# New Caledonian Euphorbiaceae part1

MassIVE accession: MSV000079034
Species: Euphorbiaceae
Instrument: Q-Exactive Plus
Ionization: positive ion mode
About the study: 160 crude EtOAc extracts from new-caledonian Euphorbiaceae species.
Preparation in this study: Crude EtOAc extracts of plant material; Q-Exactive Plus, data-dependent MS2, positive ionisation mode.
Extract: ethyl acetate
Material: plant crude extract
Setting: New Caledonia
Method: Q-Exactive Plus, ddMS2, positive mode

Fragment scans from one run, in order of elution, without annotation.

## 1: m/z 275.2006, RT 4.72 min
81.0704 (406), 91.0546 (341), 93.0702 (305), 95.0859 (293), 105.0701 (617), 107.0858 (307), 119.0857 (562), 133.1012 (999), 147.1168 (543), 275.2003 (662)

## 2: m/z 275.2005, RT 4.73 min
81.0704 (554), 91.0546 (449), 93.0702 (503), 95.0859 (414), 105.0701 (761), 107.0858 (450), 119.0857 (686), 133.1012 (999), 147.1167 (524), 275.2004 (523)

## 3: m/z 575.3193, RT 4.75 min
189.0905 (10), 207.0993 (256), 208.1021 (15), 347.1834 (95), 373.2007 (43), 391.2089 (879), 392.2123 (121), 531.2920 (103), 557.3098 (68), 575.3196 (999)

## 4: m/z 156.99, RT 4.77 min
74.9381 (272), 78.9975 (54), 92.9485 (107), 97.0079 (169), 106.9922 (361), 110.0714 (30), 113.9637 (24), 115.9642 (999), 125.0026 (576), 133.9746 (230)

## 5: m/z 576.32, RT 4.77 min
207.0991 (360), 208.1024 (56), 347.1826 (102), 348.1861 (57), 391.2091 (999), 392.2129 (387), 531.2934 (105), 532.2973 (78), 558.3151 (60), 576.3224 (718)

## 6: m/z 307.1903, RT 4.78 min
57.0342 (948), 63.9070 (832), 81.0703 (383), 83.0496 (946), 93.0701 (388), 95.0860 (500), 107.0494 (383), 107.0857 (346), 111.0443 (999), 119.0856 (411)

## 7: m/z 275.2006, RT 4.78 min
81.0703 (395), 91.0546 (420), 93.0703 (350), 95.0858 (340), 105.0701 (725), 107.0858 (323), 119.0856 (683), 133.1011 (999), 147.1168 (718), 275.2002 (814)

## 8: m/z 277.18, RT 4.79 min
67.0548 (286), 81.0703 (285), 93.0702 (416), 95.0859 (373), 97.0651 (999), 107.0857 (394), 109.1013 (355), 121.1012 (330), 125.0597 (641), 151.1118 (492)

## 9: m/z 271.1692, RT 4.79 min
107.0857 (565), 109.0649 (835), 135.0805 (480), 157.1005 (546), 159.0804 (999), 171.1165 (763), 195.1168 (859), 211.1481 (453), 213.1274 (845), 271.1694 (854)

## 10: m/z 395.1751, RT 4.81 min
57.0706 (30), 64.9357 (53), 95.0857 (33), 98.0967 (999), 99.1000 (42), 114.0914 (33), 182.1539 (206), 294.0891 (33), 311.1168 (572), 312.1198 (61)

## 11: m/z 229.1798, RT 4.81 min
57.0342 (520), 57.0706 (678), 67.0548 (267), 71.0861 (999), 81.0704 (499), 85.1016 (555), 89.0602 (199), 95.0858 (619), 109.1014 (220), 229.1767 (272)

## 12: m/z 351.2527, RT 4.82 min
81.0703 (780), 93.0702 (950), 107.0859 (829), 119.0855 (760), 121.1012 (829), 133.1012 (845), 135.1167 (927), 137.0596 (999), 147.1168 (787), 259.2054 (990)

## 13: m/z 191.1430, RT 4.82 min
95.0858 (357), 105.0700 (405), 107.0857 (595), 109.1014 (438), 121.1012 (529), 131.0855 (682), 133.1011 (895), 149.1322 (418), 173.1322 (809), 191.1428 (999)

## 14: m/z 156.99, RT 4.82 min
72.9376 (22), 74.9380 (292), 78.9975 (61), 92.9484 (96), 97.0079 (150), 106.9922 (341), 110.0714 (28), 115.9642 (999), 125.0025 (584), 133.9746 (250)

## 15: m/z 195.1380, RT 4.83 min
67.0548 (606), 79.0547 (433), 81.0340 (378), 81.0703 (999), 93.0702 (795), 95.0495 (380), 95.0858 (504), 107.0858 (388), 133.1011 (349), 135.1167 (536)

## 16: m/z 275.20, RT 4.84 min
81.0703 (430), 91.0546 (495), 95.0858 (320), 105.0702 (686), 107.0857 (357), 119.0856 (728), 133.1011 (999), 145.1011 (304), 147.1167 (702), 275.2003 (897)

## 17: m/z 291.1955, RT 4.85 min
57.0705 (431), 67.0548 (218), 81.0703 (278), 85.0651 (419), 93.0702 (204), 107.0855 (219), 109.1014 (208), 119.0857 (203), 145.1010 (185), 291.1949 (999)

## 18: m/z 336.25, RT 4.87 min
163.0627 (18), 177.0782 (18), 178.0861 (663), 179.0900 (57), 192.1017 (999), 193.1053 (81), 206.1171 (18), 304.2268 (741), 305.2303 (121)

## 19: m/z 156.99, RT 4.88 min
74.9381 (282), 78.9975 (62), 92.9484 (95), 97.0079 (175), 106.9922 (370), 110.0714 (31), 113.9639 (23), 115.9642 (999), 125.0026 (564), 133.9746 (227)

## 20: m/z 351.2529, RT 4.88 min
81.0703 (574), 93.0702 (829), 107.0857 (589), 119.0856 (666), 121.1013 (681), 133.1011 (801), 135.1168 (710), 147.1167 (895), 161.1323 (571), 259.2055 (999)

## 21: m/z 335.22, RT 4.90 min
163.0623 (16), 177.0779 (18), 178.0862 (648), 179.0940 (16), 192.1018 (999), 195.0985 (11), 206.1171 (18), 304.2269 (846), 335.2192 (78)

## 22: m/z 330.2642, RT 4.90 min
55.0550 (318), 67.0549 (999), 69.0705 (439), 81.0704 (890), 83.0861 (380), 93.0704 (576), 95.0860 (616), 107.0858 (435), 109.1015 (866), 119.0854 (351)

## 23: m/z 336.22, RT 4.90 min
163.0627 (18), 177.0783 (21), 178.0862 (630), 179.0900 (58), 192.1018 (999), 193.1057 (86), 206.1175 (16), 304.2269 (735), 305.2305 (105), 336.2167 (23)

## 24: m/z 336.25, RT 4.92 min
93.0707 (24), 178.0868 (656), 179.0908 (45), 192.1025 (999), 193.1061 (83), 195.0997 (25), 276.2343 (37), 294.2442 (120), 304.2280 (808), 305.2312 (108)

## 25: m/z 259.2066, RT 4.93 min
81.0706 (358), 105.0705 (731), 119.0861 (655), 133.1016 (721), 145.1016 (393), 147.1173 (790), 159.1171 (396), 161.1329 (562), 241.1956 (346), 259.2063 (999)

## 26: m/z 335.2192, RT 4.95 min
178.0861 (216), 192.1020 (301), 294.2425 (217), 304.2266 (337), 335.2193 (999)

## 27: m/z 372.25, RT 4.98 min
165.0553 (97), 178.0849 (18), 192.1027 (999), 193.1062 (998), 194.1086 (154), 254.2490 (24), 268.2648 (51), 326.2128 (72), 354.2078 (38), 372.2457 (387)

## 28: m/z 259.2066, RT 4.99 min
81.0706 (357), 105.0706 (610), 119.0861 (734), 133.1017 (805), 145.1017 (370), 147.1172 (738), 159.1175 (388), 161.1331 (428), 241.1959 (332), 259.2065 (999)

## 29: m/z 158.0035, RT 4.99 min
55.9353 (361), 74.9383 (250), 76.9338 (170), 97.0083 (293), 106.9926 (690), 115.9647 (636), 117.9601 (584), 125.0031 (999), 128.9513 (433), 135.9458 (206)

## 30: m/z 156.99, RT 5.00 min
74.9383 (294), 78.9978 (46), 92.9488 (111), 97.0083 (129), 106.9926 (285), 110.0720 (24), 113.9642 (20), 115.9646 (999), 125.0030 (460), 133.9751 (224)

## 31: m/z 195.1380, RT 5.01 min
67.0548 (580), 79.0547 (378), 81.0340 (491), 81.0704 (999), 83.0496 (277), 93.0703 (652), 95.0859 (484), 107.0858 (323), 133.1012 (326), 135.1168 (564)

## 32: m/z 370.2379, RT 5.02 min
165.0543 (16), 192.1017 (999), 193.1054 (87), 268.2629 (27), 370.2373 (640)

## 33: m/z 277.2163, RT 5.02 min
67.0548 (414), 79.0547 (457), 81.0703 (538), 93.0702 (999), 95.0858 (443), 107.0857 (702), 121.1012 (523), 135.1167 (558), 149.1324 (300), 277.2160 (377)

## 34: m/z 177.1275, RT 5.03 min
79.0547 (98), 81.0703 (193), 93.0703 (238), 107.0857 (138), 117.0698 (99), 121.1013 (144), 133.1012 (189), 149.1324 (134), 159.1168 (327), 177.1273 (999)

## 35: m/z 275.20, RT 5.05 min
81.0703 (476), 91.0545 (492), 93.0702 (477), 95.0857 (398), 105.0700 (861), 119.0856 (870), 133.1012 (999), 135.1168 (475), 147.1166 (688), 275.2004 (792)

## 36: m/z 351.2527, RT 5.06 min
81.0703 (621), 93.0702 (918), 105.0700 (537), 107.0858 (616), 119.0855 (666), 121.1012 (704), 133.1011 (999), 135.1168 (623), 147.1167 (942), 259.2054 (905)

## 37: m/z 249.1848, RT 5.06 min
81.0703 (286), 95.0858 (570), 107.0858 (387), 109.1014 (340), 121.1012 (320), 133.1011 (343), 147.1167 (510), 203.1793 (999), 231.1743 (308), 249.1845 (397)

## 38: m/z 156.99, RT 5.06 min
72.9376 (18), 74.9380 (286), 78.9975 (44), 92.9484 (101), 97.0079 (126), 106.9922 (282), 110.0712 (22), 115.9642 (999), 125.0026 (423), 133.9746 (216)

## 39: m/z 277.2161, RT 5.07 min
67.0548 (323), 79.0547 (519), 81.0703 (495), 93.0702 (999), 95.0859 (325), 107.0858 (633), 121.1012 (676), 135.1167 (627), 137.0596 (434), 149.1324 (292)

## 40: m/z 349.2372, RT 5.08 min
57.0341 (785), 67.0548 (720), 79.0546 (591), 81.0703 (999), 93.0704 (889), 95.0859 (908), 105.0700 (623), 107.0857 (817), 119.0858 (636), 133.1014 (576)

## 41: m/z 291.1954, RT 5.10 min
67.0548 (225), 79.0546 (194), 81.0703 (326), 91.0544 (194), 95.0857 (198), 107.0858 (199), 119.0855 (216), 135.0804 (393), 147.0803 (191), 291.1950 (999)

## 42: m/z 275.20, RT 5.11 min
81.0703 (394), 93.0702 (355), 95.0859 (354), 105.0702 (618), 107.0858 (353), 119.0857 (527), 133.1012 (680), 145.1012 (332), 147.1168 (541), 275.2005 (999)

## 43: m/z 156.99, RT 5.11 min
74.9380 (325), 78.9974 (50), 92.9484 (103), 97.0079 (144), 106.9922 (302), 110.0715 (28), 113.9637 (19), 115.9642 (999), 125.0025 (485), 133.9746 (262)

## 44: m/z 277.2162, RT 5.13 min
67.0548 (258), 69.0705 (168), 79.0547 (604), 81.0704 (402), 93.0702 (999), 95.0859 (310), 107.0858 (682), 121.1013 (707), 135.1167 (646), 149.1326 (258)

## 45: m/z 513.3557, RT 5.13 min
53.0717 (10), 54.9456 (10), 61.0671 (11), 76.0982 (12), 81.0708 (12), 114.1380 (10), 137.1367 (10), 330.7332 (10), 495.3463 (23), 513.3554 (999)

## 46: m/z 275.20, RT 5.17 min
81.0703 (449), 91.0546 (446), 93.0702 (394), 95.0858 (456), 105.0701 (832), 107.0858 (395), 119.0856 (696), 133.1011 (999), 147.1165 (773), 275.2001 (902)

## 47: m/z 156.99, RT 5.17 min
72.9376 (18), 74.9380 (300), 78.9974 (40), 92.9484 (109), 97.0079 (103), 106.9922 (232), 110.0713 (20), 115.9642 (999), 125.0025 (349), 133.9745 (228)

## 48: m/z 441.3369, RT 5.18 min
69.0703 (193), 81.0703 (661), 95.0858 (999), 107.0857 (185), 109.1013 (568), 121.1012 (242), 123.1169 (462), 135.1165 (269), 137.1324 (927), 149.1326 (200)

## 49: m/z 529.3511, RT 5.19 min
64.0699 (254), 64.0737 (172), 261.1451 (131), 329.2088 (121), 345.2008 (41), 413.2642 (278), 497.3243 (516), 498.3269 (44), 511.3390 (154), 529.3511 (999)

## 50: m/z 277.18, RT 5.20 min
67.0548 (102), 79.0547 (152), 81.0703 (203), 93.0702 (252), 95.0858 (127), 107.0857 (177), 111.0442 (121), 121.1012 (202), 135.1168 (200), 137.0595 (999)

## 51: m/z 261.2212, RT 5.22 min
79.0547 (530), 81.0703 (753), 93.0702 (999), 95.0859 (609), 107.0858 (838), 121.1013 (935), 135.1168 (727), 149.1324 (657), 243.2106 (567), 261.2211 (691)

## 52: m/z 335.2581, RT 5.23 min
57.0342 (312), 67.0549 (562), 81.0704 (999), 93.0703 (385), 95.0859 (967), 107.0858 (371), 109.1014 (542), 121.1013 (439), 135.1168 (438), 149.1324 (309)

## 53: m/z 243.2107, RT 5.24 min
121.1013 (230), 131.0855 (224), 133.1012 (232), 145.1011 (243), 147.1167 (275), 159.1169 (230), 161.1325 (402), 173.1324 (328), 187.1481 (279), 243.2106 (999)

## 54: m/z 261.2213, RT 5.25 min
67.0548 (531), 79.0547 (605), 81.0704 (856), 93.0703 (999), 95.0859 (761), 107.0858 (856), 121.1013 (859), 135.1168 (737), 149.1325 (552), 261.2211 (526)

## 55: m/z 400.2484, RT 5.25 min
175.0991 (94), 178.0863 (38), 192.1018 (97), 193.1097 (999), 194.1132 (61), 206.1175 (121), 217.1197 (54), 248.1644 (202), 338.2135 (24), 400.2483 (772)

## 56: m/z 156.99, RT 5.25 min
74.9381 (297), 78.9975 (37), 92.9484 (100), 97.0079 (98), 106.9922 (215), 110.0715 (20), 115.9642 (999), 125.0026 (347), 133.9746 (230), 142.0776 (25)

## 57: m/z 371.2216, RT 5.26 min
69.0705 (296), 81.0703 (169), 95.0858 (214), 107.0858 (215), 109.1014 (137), 111.1170 (171), 121.1013 (395), 165.0545 (999), 203.0702 (174), 217.0858 (136)

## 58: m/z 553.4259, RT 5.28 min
67.0549 (562), 81.0704 (752), 95.0859 (999), 109.1014 (466), 119.0857 (470), 145.1012 (556), 157.1012 (477), 159.1168 (519), 171.1167 (538), 185.1324 (486)

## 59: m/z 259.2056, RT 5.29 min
105.0702 (454), 119.0857 (473), 131.0856 (409), 133.1012 (627), 145.1012 (435), 147.1168 (451), 159.1168 (999), 173.1326 (694), 185.1325 (420), 259.2057 (465)

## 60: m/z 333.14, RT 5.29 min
131.0002 (326), 169.0157 (350), 174.9900 (789), 177.0209 (289), 185.0107 (500), 189.0056 (999), 199.0265 (361), 203.0208 (335), 215.0207 (257), 315.1629 (725)

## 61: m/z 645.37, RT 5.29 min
174.9900 (617), 185.0107 (478), 189.0056 (999), 199.0263 (357), 203.0211 (482), 211.0259 (247), 215.0210 (277), 223.0258 (216), 263.0577 (253), 333.1363 (601)

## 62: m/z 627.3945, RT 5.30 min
174.9901 (23), 189.0057 (36), 241.1109 (23), 315.1628 (676), 316.1663 (74), 333.1735 (999), 334.1770 (115), 351.1841 (210), 352.1871 (28), 356.1897 (23)

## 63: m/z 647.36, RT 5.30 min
174.9903 (374), 176.9855 (478), 187.0061 (421), 189.0054 (464), 191.0007 (999), 201.0222 (308), 203.0214 (254), 205.0163 (486), 213.0220 (231), 335.1316 (556)

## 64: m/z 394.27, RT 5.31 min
57.0704 (33), 81.0704 (29), 93.0700 (28), 98.0968 (999), 115.0367 (32), 182.1540 (162), 294.0905 (30), 299.1877 (27), 311.1173 (563), 394.2651 (258)

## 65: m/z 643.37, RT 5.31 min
243.0672 (52), 281.0987 (90), 315.1621 (59), 329.1197 (759), 330.1402 (248), 331.1352 (999), 332.1385 (115), 333.1740 (83), 349.1748 (81), 367.1791 (62)

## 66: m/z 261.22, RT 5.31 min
67.0548 (454), 79.0547 (538), 81.0704 (612), 93.0702 (999), 95.0859 (585), 107.0858 (813), 121.1013 (760), 135.1168 (565), 149.1323 (415), 261.2212 (473)

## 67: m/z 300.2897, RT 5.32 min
57.0706 (142), 58.0659 (320), 69.0705 (22), 71.0862 (93), 85.1017 (63), 95.0859 (28), 104.0710 (543), 259.2058 (22), 282.2792 (35), 300.2898 (999)

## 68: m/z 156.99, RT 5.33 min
74.9381 (290), 78.9976 (33), 92.9485 (105), 97.0080 (98), 106.9922 (211), 110.0714 (23), 115.9643 (999), 125.0027 (320), 133.9747 (239), 142.0775 (17)

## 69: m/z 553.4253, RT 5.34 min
67.0549 (536), 81.0704 (892), 95.0860 (999), 109.1015 (596), 119.0857 (597), 133.1013 (598), 145.1012 (673), 157.1011 (640), 159.1169 (648), 171.1169 (624)

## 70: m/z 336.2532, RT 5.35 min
182.0812 (12), 192.1019 (999), 193.1057 (89), 336.2534 (899)

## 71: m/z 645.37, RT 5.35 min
174.9900 (572), 185.0106 (509), 189.0056 (999), 191.0372 (216), 199.0260 (425), 203.0211 (442), 215.0214 (212), 263.0574 (283), 277.0728 (247), 333.1357 (714)

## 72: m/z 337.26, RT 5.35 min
177.0780 (15), 182.0811 (11), 192.1018 (999), 193.1054 (227), 194.1074 (17), 337.2565 (370)

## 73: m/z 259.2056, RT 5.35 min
105.0702 (517), 119.0857 (523), 131.0856 (393), 133.1012 (583), 145.1012 (629), 147.1168 (505), 159.1168 (999), 173.1325 (620), 185.1326 (446), 259.2055 (485)

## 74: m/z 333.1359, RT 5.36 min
131.0001 (323), 140.9844 (247), 169.0157 (353), 174.9899 (727), 177.0205 (315), 185.0106 (562), 189.0056 (999), 199.0264 (343), 203.0213 (323), 315.1630 (489)

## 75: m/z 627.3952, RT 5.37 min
174.9892 (23), 185.0094 (21), 189.0056 (49), 315.1631 (771), 316.1667 (81), 333.1740 (999), 334.1767 (134), 351.1844 (217), 352.1883 (21), 356.1895 (34)

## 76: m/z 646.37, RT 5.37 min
174.9902 (741), 185.0110 (494), 189.0057 (999), 191.0003 (300), 199.0264 (472), 201.0055 (257), 203.0213 (499), 215.0208 (295), 263.0575 (268), 333.1375 (500)

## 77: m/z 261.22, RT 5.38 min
79.0547 (477), 81.0704 (629), 93.0703 (999), 95.0859 (556), 107.0858 (906), 121.1013 (712), 135.1169 (563), 149.1324 (449), 203.1794 (452), 243.2106 (487)

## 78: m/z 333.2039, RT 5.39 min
131.0002 (326), 140.9846 (283), 169.0156 (348), 174.9901 (967), 177.0211 (284), 185.0109 (540), 189.0056 (999), 199.0263 (375), 201.0054 (297), 315.1619 (464)

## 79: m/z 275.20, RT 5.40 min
81.0703 (385), 91.0546 (494), 93.0702 (291), 95.0858 (306), 105.0702 (742), 119.0857 (637), 133.1012 (999), 145.1011 (295), 147.1167 (558), 275.2004 (859)

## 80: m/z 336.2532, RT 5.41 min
192.1018 (999), 193.1057 (89), 336.2532 (880)

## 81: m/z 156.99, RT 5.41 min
74.9381 (297), 78.9975 (32), 92.9484 (100), 97.0079 (88), 106.9922 (196), 110.0715 (21), 115.9642 (999), 116.9719 (16), 125.0026 (308), 133.9746 (225)

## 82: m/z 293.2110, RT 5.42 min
67.0548 (222), 79.0547 (186), 81.0703 (523), 93.0702 (250), 95.0859 (246), 105.0701 (185), 107.0858 (280), 109.0651 (194), 119.0856 (208), 293.2108 (999)

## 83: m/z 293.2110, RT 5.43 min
67.0548 (354), 79.0546 (348), 81.0704 (727), 93.0703 (423), 95.0859 (400), 105.0701 (383), 107.0857 (685), 119.0856 (370), 133.1012 (336), 293.2108 (999)

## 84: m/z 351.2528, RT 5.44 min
67.0548 (459), 71.0861 (999), 79.0547 (448), 81.0703 (598), 93.0702 (718), 95.0858 (497), 99.0808 (565), 107.0858 (499), 135.1167 (399), 179.1430 (565)

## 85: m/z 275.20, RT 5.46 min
81.0703 (380), 91.0546 (541), 93.0702 (356), 95.0858 (340), 105.0701 (786), 119.0856 (907), 133.1011 (999), 147.1167 (778), 219.1740 (437), 275.2002 (979)

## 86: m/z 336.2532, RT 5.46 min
67.0548 (30), 69.0701 (26), 81.0702 (37), 83.0857 (17), 93.0700 (22), 95.0859 (36), 109.1013 (19), 192.1017 (999), 193.1055 (72), 336.2532 (947)

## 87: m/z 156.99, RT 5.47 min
74.9381 (295), 78.9975 (30), 92.9485 (102), 97.0079 (87), 106.9922 (185), 110.0715 (21), 115.9642 (999), 116.9604 (16), 125.0026 (299), 133.9746 (234)

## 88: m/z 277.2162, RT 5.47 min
67.0548 (240), 79.0547 (526), 81.0704 (376), 93.0703 (999), 95.0859 (330), 107.0858 (640), 121.1014 (614), 133.1013 (186), 135.1169 (611), 149.1326 (256)

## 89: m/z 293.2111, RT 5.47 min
57.0342 (259), 67.0548 (319), 81.0704 (565), 93.0702 (390), 95.0859 (402), 107.0858 (395), 119.0857 (279), 133.1013 (310), 219.1743 (999), 220.1778 (349)

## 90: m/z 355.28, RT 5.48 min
67.0548 (519), 69.0704 (605), 81.0703 (999), 83.0859 (486), 93.0705 (360), 95.0857 (942), 107.0856 (319), 109.1013 (529), 121.1013 (418), 123.1167 (329)

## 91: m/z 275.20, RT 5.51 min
81.0703 (384), 83.0859 (328), 91.0546 (444), 93.0702 (370), 95.0858 (356), 105.0701 (801), 119.0856 (699), 133.1011 (999), 147.1167 (669), 275.2002 (866)

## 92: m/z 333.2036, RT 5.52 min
69.0703 (68), 81.0702 (96), 93.0701 (67), 95.0856 (100), 105.0700 (94), 107.0858 (83), 109.1016 (56), 119.0854 (58), 121.1010 (60), 333.2036 (999)

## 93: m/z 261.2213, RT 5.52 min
81.0703 (521), 93.0702 (648), 95.0858 (843), 107.0857 (784), 121.1012 (999), 135.1167 (708), 147.1166 (584), 175.1480 (888), 203.1795 (575), 243.2102 (614)

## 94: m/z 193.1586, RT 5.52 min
93.0702 (385), 95.0494 (360), 107.0857 (480), 109.0649 (999), 119.0856 (411), 123.1167 (362), 133.1011 (393), 135.1167 (879), 175.1479 (778), 193.1584 (938)

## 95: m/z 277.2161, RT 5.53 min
67.0548 (331), 69.0705 (207), 79.0547 (535), 81.0703 (456), 93.0702 (999), 95.0859 (355), 107.0858 (685), 121.1013 (668), 135.1168 (679), 149.1324 (319)

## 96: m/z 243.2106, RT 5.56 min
81.0703 (208), 95.0858 (167), 121.1012 (215), 145.1009 (175), 147.1166 (191), 159.1166 (258), 173.1322 (447), 187.1479 (547), 201.1635 (224), 243.2104 (999)

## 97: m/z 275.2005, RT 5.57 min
79.0548 (440), 81.0704 (478), 91.0546 (455), 105.0701 (803), 107.0858 (502), 119.0857 (762), 133.1012 (999), 147.1168 (588), 149.0960 (729), 275.2005 (966)

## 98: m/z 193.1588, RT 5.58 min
93.0701 (277), 95.0493 (281), 107.0856 (383), 109.0649 (999), 119.0855 (288), 123.1167 (283), 133.1010 (314), 135.1166 (623), 175.1477 (604), 193.1583 (761)

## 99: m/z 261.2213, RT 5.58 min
81.0702 (843), 93.0700 (733), 95.0857 (829), 107.0856 (842), 121.1011 (999), 135.1166 (772), 147.1164 (663), 187.1475 (514), 203.1788 (826), 243.2099 (655)

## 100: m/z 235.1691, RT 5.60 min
57.0705 (359), 81.0703 (27), 93.0703 (30), 95.0858 (30), 107.0858 (27), 121.1009 (24), 159.1168 (22), 179.1064 (459), 180.1100 (50), 235.1689 (999)

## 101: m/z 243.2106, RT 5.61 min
107.0857 (154), 133.1010 (167), 145.1010 (260), 147.1167 (176), 159.1167 (286), 161.1322 (184), 173.1323 (289), 187.1479 (407), 201.1635 (274), 243.2104 (999)

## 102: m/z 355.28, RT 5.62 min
67.0548 (563), 69.0704 (440), 81.0703 (967), 83.0859 (476), 95.0858 (999), 97.1015 (350), 109.1014 (579), 121.1011 (472), 123.1168 (397), 165.0543 (386)

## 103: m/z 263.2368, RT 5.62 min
67.0548 (642), 81.0703 (980), 93.0702 (207), 95.0859 (999), 109.1014 (651), 121.1012 (240), 123.1169 (264), 133.1011 (221), 245.2262 (245), 263.2367 (251)

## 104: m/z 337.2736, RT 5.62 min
55.0549 (262), 57.0342 (296), 67.0548 (636), 69.0704 (497), 81.0704 (937), 83.0860 (390), 95.0859 (999), 97.1015 (280), 109.1014 (593), 123.1169 (263)

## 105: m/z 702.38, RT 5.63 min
185.0415 (27), 259.0796 (18), 347.0947 (85), 348.0997 (18), 421.1310 (12), 539.3192 (999), 540.3228 (539), 541.3251 (67), 702.3754 (740)

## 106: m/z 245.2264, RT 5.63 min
81.0704 (516), 93.0703 (487), 95.0859 (656), 121.1014 (708), 133.1013 (772), 147.1168 (566), 161.1325 (851), 163.1481 (462), 175.1481 (548), 245.2264 (999)

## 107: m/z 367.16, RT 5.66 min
61.0291 (28), 67.0549 (23), 81.0705 (32), 85.0289 (32), 175.0993 (80), 178.0860 (42), 192.1017 (98), 193.1097 (999), 194.1131 (150), 206.1176 (114)

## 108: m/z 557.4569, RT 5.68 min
67.0549 (699), 69.0705 (486), 81.0704 (999), 83.0860 (420), 95.0859 (918), 105.0701 (499), 109.1015 (507), 119.0857 (727), 161.1325 (459), 557.4569 (678)

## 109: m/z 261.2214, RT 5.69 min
67.0549 (519), 81.0704 (652), 93.0704 (999), 95.0860 (671), 107.0859 (824), 121.1014 (764), 131.0857 (492), 135.1169 (619), 243.2110 (944), 261.2213 (579)

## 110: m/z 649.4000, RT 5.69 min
174.9900 (278), 179.0368 (175), 185.0108 (284), 189.0057 (713), 193.0522 (227), 203.0215 (309), 211.0265 (202), 215.0215 (256), 237.0425 (263), 335.1519 (999)

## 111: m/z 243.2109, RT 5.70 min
95.0860 (173), 121.1013 (193), 131.0856 (285), 145.1012 (296), 147.1168 (181), 159.1169 (303), 161.1325 (255), 173.1325 (447), 187.1481 (382), 243.2108 (999)

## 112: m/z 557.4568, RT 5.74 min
67.0549 (724), 69.0705 (658), 81.0704 (999), 93.0701 (461), 95.0859 (977), 105.0704 (484), 109.1013 (649), 119.0857 (744), 161.1325 (501), 557.4565 (652)

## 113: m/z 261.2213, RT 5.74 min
79.0548 (495), 81.0704 (579), 93.0703 (999), 95.0859 (564), 107.0858 (723), 121.1014 (745), 135.1168 (600), 149.1324 (480), 243.2106 (712), 261.2212 (562)

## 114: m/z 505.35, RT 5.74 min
125.0963 (38), 154.0838 (262), 278.1726 (356), 279.1761 (86), 345.2511 (94), 346.2538 (37), 391.2567 (999), 392.2600 (408), 393.2620 (41), 505.3448 (255)

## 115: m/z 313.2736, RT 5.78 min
57.0342 (304), 57.0706 (999), 67.0548 (158), 69.0705 (155), 71.0861 (757), 81.0704 (218), 83.0860 (192), 85.1016 (426), 95.0859 (357), 109.1014 (168)

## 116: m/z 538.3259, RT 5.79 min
188.0681 (522), 189.0717 (33), 260.1615 (20), 278.1725 (258), 279.1752 (27), 379.2358 (72), 424.2581 (19), 425.2410 (999), 426.2444 (187), 538.3251 (310)

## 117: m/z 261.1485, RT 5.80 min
55.0549 (404), 81.0704 (273), 93.0702 (205), 95.0859 (322), 123.0441 (435), 149.0596 (880), 163.0752 (999), 167.0338 (285), 177.0545 (389), 191.0703 (191)

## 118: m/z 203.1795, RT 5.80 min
81.0703 (309), 95.0859 (506), 105.0701 (727), 107.0857 (227), 109.1014 (460), 119.0856 (370), 133.1011 (501), 147.1167 (999), 161.1324 (400), 203.1793 (948)
